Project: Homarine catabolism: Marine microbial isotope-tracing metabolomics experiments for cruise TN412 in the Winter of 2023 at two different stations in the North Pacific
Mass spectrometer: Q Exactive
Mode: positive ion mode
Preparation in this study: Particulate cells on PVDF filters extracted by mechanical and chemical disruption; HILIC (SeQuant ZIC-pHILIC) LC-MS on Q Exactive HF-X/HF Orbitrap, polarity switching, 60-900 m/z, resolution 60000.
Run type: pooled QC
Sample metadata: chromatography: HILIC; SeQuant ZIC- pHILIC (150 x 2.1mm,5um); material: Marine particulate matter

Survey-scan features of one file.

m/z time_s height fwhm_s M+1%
95.050 1176 2.3e5 19 -
75.056 1238 2.1e5 92 -
88.076 1275 2.5e5 30 -
88.076 1305 2.7e5 7 -
88.076 1360 2.7e5 83 -
139.018 1368 4.1e5 428 -
143.040 1369 7.3e5 273 5
141.001 1379 5.9e5 35 5
95.050 1379 4.5e5 32 -
60.045 1380 2.5e5 24 -
123.041 1385 2.6e5 205 -
60.045 1386 2.4e5 8 -
97.992 1391 6.3e5 289 -
162.929 1395 2.3e5 99 -
104.071 1404 2.2e5 28 -
119.040 1407 3.9e5 89 -
120.024 1408 4.9e5 74 3
88.076 1416 2.3e5 31 -
141.001 1421 8.7e5 40 -
141.001 1426 9.5e5 5 -
140.972 1426 3.1e5 76 -
202.922 1427 3.2e5 27 -
104.071 1427 2.3e5 7 -
180.964 1428 2.9e5 27 -
484.896 1434 2.2e5 22 -
74.061 1437 3.7e5 15 -
60.045 1439 4.8e5 45 -
74.061 1440 5.0e5 5 -
85.077 1440 2.9e5 7 -
88.076 1440 2.9e5 50 9
212.074 1442 3.5e5 25 -
232.120 1443 4.2e5 64 -
61.040 1444 6.6e5 92 -
118.065 1448 2.3e6 410 10
95.050 1448 1.4e6 51 9
77.039 1448 2.3e5 26 -
159.031 1452 2.8e5 24 -
216.095 1454 2.2e5 42 -
64.017 1456 6.5e5 8 -
371.883 1460 2.8e5 14 -
433.883 1460 2.7e5 15 -
64.017 1461 1.3e6 7 -
234.077 1461 2.7e5 22 -
60.045 1462 8.7e5 31 -
854.797 1463 3.0e5 5 -
85.077 1464 5.3e5 14 -
320.905 1464 4.4e5 30 -
128.574 1464 3.1e5 34 -
129.335 1464 2.9e5 9 -
625.802 1465 2.9e5 4 -
169.950 1466 4.9e5 40 -
319.904 1467 6.8e5 37 -
398.885 1469 6.3e5 33 -
425.868 1469 4.5e5 34 -
528.888 1469 4.4e5 32 -
748.833 1469 3.6e5 30 -
488.869 1469 3.0e5 36 -
780.837 1469 2.2e5 32 -
212.936 1470 4.3e6 40 -
208.939 1470 3.8e6 39 -
274.936 1470 2.6e6 41 -
717.833 1470 1.2e6 25 -
801.816 1470 1.1e6 23 -
728.323 1470 6.3e5 24 75
695.851 1470 5.1e5 34 64
790.323 1470 4.4e5 24 -
550.870 1470 4.1e5 28 -
855.767 1470 3.1e5 23 -
497.856 1471 1.5e6 30 -
873.804 1471 9.4e5 26 -
447.850 1471 6.5e5 31 -
611.869 1471 4.7e5 36 -
129.957 1472 3.3e6 32 -
64.017 1472 2.0e6 10 -
709.785 1472 4.1e5 11 -
298.923 1472 3.2e5 37 -
675.841 1473 7.8e5 20 -
697.323 1473 5.8e5 18 -
813.776 1473 5.3e5 21 -
274.910 1473 5.6e7 38 -
318.900 1473 1.6e7 37 -
654.830 1473 6.1e6 30 -
486.840 1473 5.4e6 32 6
559.857 1473 3.0e6 30 -
130.958 1473 2.1e6 41 -
698.795 1473 2.0e6 27 -
581.839 1473 2.0e6 23 11
517.865 1473 1.8e6 31 -
749.803 1473 9.9e5 24 -
550.838 1473 9.7e5 26 -
634.820 1473 8.9e5 26 -
571.851 1473 6.5e5 28 -
381.878 1473 6.4e5 33 -
655.332 1473 6.3e5 7 -
645.812 1473 5.2e5 27 -
382.876 1473 5.0e5 29 -
875.776 1473 4.9e5 16 -
477.847 1473 4.4e5 15 -
634.851 1473 4.0e5 28 -
593.832 1473 3.9e5 18 -
612.868 1473 2.8e5 35 -
562.330 1473 2.3e5 9 -
552.811 1474 5.1e6 31 -
822.795 1474 2.8e6 26 19
528.856 1474 2.1e6 29 -
539.847 1474 1.5e6 30 -
506.874 1474 1.4e6 20 -
720.776 1474 1.4e6 28 -
759.323 1474 9.2e5 22 -
276.915 1474 8.8e5 38 -
603.820 1474 8.0e5 27 -
844.776 1474 7.9e5 23 -
237.075 1474 7.1e5 23 -
687.803 1474 5.4e5 15 -
677.815 1474 5.1e5 26 -
854.296 1474 5.0e5 19 64
549.368 1474 4.5e5 16 -
751.776 1474 3.7e5 21 -
718.835 1474 3.5e5 32 -
426.869 1474 2.9e5 24 -
554.816 1474 2.7e5 19 -
761.797 1474 2.2e5 14 -
769.813 1475 3.3e6 25 -
853.795 1475 2.0e6 25 16
780.803 1475 1.7e6 25 -
235.921 1475 1.7e6 39 -
623.830 1475 1.5e6 26 -
341.886 1475 1.0e6 35 -
519.839 1475 8.0e5 22 -
770.314 1475 7.8e5 22 -
664.851 1475 4.2e5 22 -
258.054 1475 3.9e5 25 -
750.305 1475 3.3e5 27 -
538.376 1475 2.9e5 20 -
895.786 1475 2.6e5 25 -
495.883 1475 2.3e5 25 -
804.759 1476 8.5e5 28 -
832.314 1476 3.8e5 19 72
790.824 1476 3.6e5 22 -
874.306 1476 3.5e5 21 -
656.833 1476 2.8e5 23 -
62.982 1477 3.4e7 42 -
64.017 1477 2.0e6 11 -
823.296 1477 4.4e5 12 -
792.296 1477 3.9e5 21 -
382.905 1477 3.0e5 30 -
90.092 1477 2.3e5 5 -
128.954 1478 2.9e8 42 -
234.918 1478 7.5e7 40 -
168.946 1478 3.8e7 41 -
380.900 1478 8.5e6 37 -
464.883 1478 8.1e6 35 7
800.813 1478 7.9e6 29 -
694.848 1478 5.0e6 33 -
252.928 1478 4.7e6 38 -
530.829 1478 3.4e6 31 6
614.811 1478 2.9e6 27 -
884.795 1478 2.8e6 27 15
705.840 1478 2.8e6 27 13
358.919 1478 2.8e6 40 -
358.893 1478 2.2e6 35 -
275.914 1478 1.5e6 37 -
420.867 1478 1.1e6 31 -
764.740 1478 7.3e5 24 -
499.829 1478 7.2e5 26 -
580.368 1478 6.8e5 14 55
826.740 1478 6.1e5 25 -
748.332 1478 5.7e5 21 -
613.340 1478 4.8e5 20 -
170.950 1478 4.5e5 25 -
277.098 1478 3.8e5 23 -
885.296 1478 3.6e5 18 120
518.367 1478 3.2e5 27 74
582.340 1478 3.1e5 16 -
296.918 1479 1.2e7 40 5
632.848 1479 1.2e7 31 10
446.847 1479 1.1e7 33 -
402.883 1479 1.1e7 35 5
548.866 1479 1.0e7 33 8
716.830 1479 9.8e6 29 -
424.864 1479 9.0e6 34 -
486.865 1479 8.9e6 35 7
236.072 1479 6.3e6 26 -
674.839 1479 4.9e6 27 -
508.847 1479 4.7e6 32 10
738.812 1479 4.1e6 27 14
590.857 1479 4.1e6 29 11
758.822 1479 4.0e6 26 16
685.830 1479 3.9e6 26 12
601.848 1479 3.9e6 26 15
778.831 1479 3.5e6 31 14
727.821 1479 3.3e6 26 -
621.857 1479 3.1e6 29 13
696.821 1479 2.3e6 26 -
612.839 1479 2.3e6 25 -
636.793 1479 2.3e6 29 -
789.822 1479 2.0e6 26 -
592.803 1479 1.8e6 30 11
760.794 1479 1.7e6 27 -
442.901 1479 1.5e6 38 -
862.813 1479 1.5e6 32 18
413.874 1479 1.4e6 19 -
665.821 1479 1.4e6 25 -
393.864 1479 1.4e6 30 -
435.856 1479 1.3e6 29 -
466.859 1479 1.1e6 18 -
633.350 1479 1.1e6 23 103
475.874 1479 1.0e6 29 -
541.820 1479 1.0e6 18 -
801.314 1479 9.2e5 24 -
717.332 1479 8.9e5 26 -
354.895 1479 8.8e5 33 -
360.878 1479 8.8e5 15 -
602.350 1479 8.4e5 17 69
718.803 1479 8.3e5 21 -
561.829 1479 8.0e5 21 -
466.842 1479 8.0e5 11 -
413.860 1479 7.8e5 18 -
444.874 1479 7.7e5 29 -
706.341 1479 7.3e5 11 51
625.792 1479 5.2e5 14 -
771.784 1479 4.8e5 19 -
770.815 1479 4.6e5 22 -
739.314 1479 4.3e5 24 132
666.323 1479 4.3e5 24 -
488.840 1479 4.2e5 25 -
560.859 1479 3.6e5 25 -
448.851 1479 3.4e5 23 -
238.068 1479 3.3e5 19 -
793.766 1479 3.3e5 25 -
487.367 1479 2.8e5 30 -
593.331 1479 2.8e5 11 -
699.797 1479 2.7e5 10 -
433.883 1479 2.7e5 9 -
689.776 1479 2.4e5 15 -
340.882 1480 2.6e7 35 -
380.875 1480 1.5e7 33 -
570.848 1480 7.4e6 32 -
643.839 1480 3.6e6 25 17
676.812 1480 3.5e6 29 -
663.848 1480 3.3e6 26 -
842.804 1480 2.7e6 23 17
658.775 1480 1.9e6 30 -
455.865 1480 1.2e6 30 -
707.812 1480 1.1e6 26 -
833.785 1480 9.8e5 17 -
686.332 1480 8.0e5 21 59
622.359 1480 7.9e5 11 49
812.305 1480 7.8e5 20 -
843.305 1480 6.9e5 26 69
664.350 1480 6.8e5 30 -
644.341 1480 6.7e5 25 92
342.887 1480 6.1e5 34 -
605.793 1480 5.9e5 18 -
571.349 1480 4.0e5 20 -
572.851 1480 3.1e5 25 -
526.884 1481 9.8e6 35 -
610.866 1481 5.0e6 34 -
811.804 1481 3.0e6 23 14
747.831 1481 2.7e6 25 -
831.813 1481 1.5e6 26 -
742.757 1481 7.1e5 25 -
802.783 1481 6.7e5 22 -
698.766 1481 6.5e5 22 -
553.814 1481 4.7e5 25 -
583.811 1481 4.2e5 25 -
740.785 1481 3.8e5 25 -
185.115 1481 2.9e5 19 -
591.358 1482 7.0e5 14 -
781.305 1482 5.1e5 18 -
404.887 1482 3.5e5 32 -
592.829 1483 4.2e6 29 -
579.866 1483 2.6e6 29 -
314.903 1483 1.5e6 36 -
537.875 1483 1.3e6 33 -
782.776 1483 1.2e6 26 -
675.341 1483 1.1e6 23 -
236.922 1483 1.0e6 38 -
791.794 1483 9.7e5 18 -
656.803 1483 8.4e5 8 -
667.794 1483 6.4e5 17 -
560.358 1483 4.6e5 17 -
697.823 1483 3.6e5 7 -
708.314 1483 2.8e5 11 -
540.349 1483 2.7e5 18 -
527.887 1483 8.5e5 35 -
655.833 1483 7.1e5 22 -
729.794 1483 5.1e5 20 -
624.331 1483 2.9e5 26 -
615.814 1483 2.7e5 26 -
864.784 1484 9.1e5 26 -
381.904 1484 4.6e5 34 -
815.747 1484 2.6e5 6 -
625.799 1485 3.5e5 10 -
824.766 1485 3.5e5 27 -
371.883 1486 2.8e5 19 -
234.077 1489 2.6e5 16 -
202.922 1496 2.6e5 9 -
